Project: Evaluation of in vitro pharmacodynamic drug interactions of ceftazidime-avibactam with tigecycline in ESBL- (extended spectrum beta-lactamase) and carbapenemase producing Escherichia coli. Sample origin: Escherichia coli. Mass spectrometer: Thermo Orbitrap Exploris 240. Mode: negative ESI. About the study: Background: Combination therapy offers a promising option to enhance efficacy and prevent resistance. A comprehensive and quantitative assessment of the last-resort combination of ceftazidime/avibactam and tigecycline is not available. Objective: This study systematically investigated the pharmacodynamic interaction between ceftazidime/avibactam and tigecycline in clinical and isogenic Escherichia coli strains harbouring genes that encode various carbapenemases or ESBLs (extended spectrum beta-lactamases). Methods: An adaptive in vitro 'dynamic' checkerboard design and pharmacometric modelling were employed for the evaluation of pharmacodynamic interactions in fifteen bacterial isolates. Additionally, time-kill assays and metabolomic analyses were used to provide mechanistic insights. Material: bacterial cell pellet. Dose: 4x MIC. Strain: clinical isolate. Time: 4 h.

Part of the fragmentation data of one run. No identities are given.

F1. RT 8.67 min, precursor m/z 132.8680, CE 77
43.198 2; 47.799 2; 50.793 2
63.148 2; 87.460 2; 113.194 2
132.868 100

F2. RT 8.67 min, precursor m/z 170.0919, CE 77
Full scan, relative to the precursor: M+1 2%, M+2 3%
49.108 27; 86.546 34; 134.866 58
153.066 100; 170.092 86

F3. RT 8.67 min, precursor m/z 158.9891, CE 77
41.156 26; 49.510 27; 50.806 26
54.469 31; 59.014 98; 66.997 24
116.929 100

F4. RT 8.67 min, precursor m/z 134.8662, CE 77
61.015 2; 80.023 2; 99.926 11
134.866 100

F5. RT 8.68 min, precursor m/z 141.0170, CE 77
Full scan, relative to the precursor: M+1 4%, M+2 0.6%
59.014 100

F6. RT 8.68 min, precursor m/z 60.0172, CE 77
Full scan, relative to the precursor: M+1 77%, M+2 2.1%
60.017 100

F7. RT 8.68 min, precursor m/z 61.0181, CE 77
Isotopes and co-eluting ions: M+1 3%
48.078 1; 61.018 100

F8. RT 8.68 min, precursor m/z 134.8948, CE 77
99.926 14; 134.895 100

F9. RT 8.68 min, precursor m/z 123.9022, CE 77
44.306 6; 93.513 6; 103.422 7
113.432 6; 117.830 6; 123.902 100

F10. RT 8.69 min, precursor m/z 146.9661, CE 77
61.988 100

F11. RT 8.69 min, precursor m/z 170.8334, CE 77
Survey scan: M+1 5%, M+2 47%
44.435 5; 70.856 5; 89.542 5
125.980 5; 163.570 5; 170.833 100

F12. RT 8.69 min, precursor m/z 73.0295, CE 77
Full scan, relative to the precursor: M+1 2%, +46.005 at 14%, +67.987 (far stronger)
72.993 8; 73.030 100
